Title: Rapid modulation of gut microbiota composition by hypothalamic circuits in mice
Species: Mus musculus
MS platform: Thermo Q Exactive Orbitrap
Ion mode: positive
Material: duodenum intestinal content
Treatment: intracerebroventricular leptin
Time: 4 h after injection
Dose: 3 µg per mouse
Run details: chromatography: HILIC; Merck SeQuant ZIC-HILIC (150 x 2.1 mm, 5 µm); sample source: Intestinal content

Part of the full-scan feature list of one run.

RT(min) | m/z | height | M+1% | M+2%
15.05 | 194.048 | 8.6e4 | - | -
15.05 | 150.128 | 4.0e4 | - | -
15.10 | 252.977 | 2.3e5 | - | -
15.10 | 186.136 | 1.2e5 | - | -
15.10 | 389.236 | 1.0e5 | - | -
15.10 | 257.932 | 8.5e4 | - | -
15.10 | 234.947 | 5.6e4 | - | -
15.10 | 371.265 | 4.7e4 | - | -
15.16 | 197.103 | 2.8e5 | - | -
15.16 | 183.965 | 9.7e4 | - | -
15.16 | 322.212 | 6.0e4 | - | -
15.16 | 271.074 | 5.1e4 | - | -
15.21 | 294.181 | 1.1e6 | 17 | -
15.21 | 345.249 | 4.4e5 | - | -
15.21 | 361.244 | 3.9e5 | - | -
15.21 | 361.198 | 3.4e5 | - | -
15.21 | 317.218 | 3.2e5 | - | -
15.21 | 227.114 | 3.1e5 | - | -
15.21 | 389.250 | 2.0e5 | - | -
15.21 | 142.939 | 1.7e5 | - | -
15.21 | 138.055 | 5.3e4 | - | -
15.21 | 158.912 | 5.1e4 | - | -
15.21 | 308.091 | 4.2e4 | - | -
15.26 | 357.249 | 1.5e5 | - | -
15.26 | 84.066 | 6.4e4 | - | -
15.26 | 164.920 | 5.3e4 | - | -
15.32 | 72.081 | 7.8e5 | - | -
15.32 | 326.182 | 4.2e5 | - | -
15.32 | 83.081 | 1.2e5 | - | -
15.32 | 397.219 | 1.0e5 | - | -
15.32 | 139.988 | 4.1e4 | - | -
15.32 | 132.062 | 4.0e4 | - | -
15.32 | 198.124 | 4.0e4 | - | -
15.32 | 114.051 | 3.5e4 | - | -
15.32 | 83.068 | 3.4e4 | - | -
15.37 | 240.170 | 6.5e5 | 11 | -
15.37 | 86.096 | 6.2e5 | - | -
15.37 | 94.062 | 4.3e5 | - | -
15.37 | 188.139 | 2.6e5 | - | -
15.37 | 89.071 | 1.8e5 | - | -
15.37 | 359.240 | 1.8e5 | - | -
15.37 | 103.087 | 1.5e5 | - | -
15.37 | 87.044 | 1.4e5 | - | -
15.37 | 132.096 | 1.2e5 | - | -
15.37 | 184.108 | 1.2e5 | - | -
15.37 | 132.108 | 1.2e5 | - | -
15.37 | 132.107 | 1.0e5 | - | -
15.37 | 75.057 | 8.1e4 | - | -
15.37 | 123.100 | 7.5e4 | - | -
15.37 | 150.091 | 4.7e4 | - | -
15.37 | 92.110 | 4.4e4 | - | -
15.37 | 124.087 | 4.1e4 | - | -
15.37 | 144.138 | 3.7e4 | - | -
15.42 | 114.100 | 1.3e5 | - | -
15.42 | 159.124 | 3.7e4 | - | -
15.48 | 375.235 | 1.3e5 | - | -
15.48 | 416.261 | 1.1e5 | - | -
15.48 | 150.077 | 9.2e4 | - | -
15.48 | 200.103 | 6.9e4 | - | -
15.48 | 180.087 | 6.9e4 | - | -
15.48 | 115.073 | 5.7e4 | - | -
15.53 | 139.119 | 1.6e6 | - | -
15.53 | 114.062 | 4.9e5 | - | -
15.53 | 317.218 | 4.1e5 | - | -
15.53 | 389.250 | 1.4e5 | - | -
15.53 | 79.043 | 1.2e5 | - | -
15.53 | 282.178 | 6.9e4 | - | -
15.53 | 413.214 | 5.9e4 | - | -
15.53 | 172.097 | 4.6e4 | - | -
15.58 | 156.072 | 6.5e5 | - | -
15.58 | 117.074 | 5.2e5 | - | -
15.58 | 361.244 | 3.9e5 | - | -
15.58 | 165.051 | 3.7e5 | - | -
15.58 | 347.228 | 3.2e5 | - | -
15.58 | 190.097 | 3.1e5 | 15 | -
15.58 | 133.032 | 2.1e5 | - | -
15.58 | 114.098 | 1.8e5 | - | -
15.58 | 83.080 | 1.7e5 | - | -
15.58 | 356.193 | 1.7e5 | - | -
15.58 | 132.097 | 1.4e5 | - | -
15.58 | 352.296 | 1.2e5 | - | -
15.58 | 123.040 | 6.0e4 | - | -
15.58 | 110.008 | 5.9e4 | - | -
15.58 | 132.143 | 4.9e4 | - | -
15.58 | 300.289 | 4.3e4 | - | -
15.58 | 166.123 | 4.2e4 | - | -
15.58 | 724.357 | 3.9e4 | - | -
15.58 | 174.128 | 3.5e4 | - | -
15.58 | 104.053 | 3.5e4 | - | -
15.58 | 186.124 | 3.4e4 | - | -
15.64 | 79.990 | 6.5e5 | - | -
15.64 | 192.062 | 1.7e5 | - | -
15.64 | 442.277 | 1.2e5 | - | -
15.64 | 202.155 | 5.7e4 | - | -
15.64 | 188.071 | 3.9e4 | - | -
15.64 | 107.053 | 3.9e4 | - | -
15.64 | 206.117 | 3.8e4 | - | -
15.69 | 139.119 | 1.3e6 | - | -
15.69 | 72.081 | 7.0e5 | - | -
15.69 | 383.203 | 1.7e5 | - | -
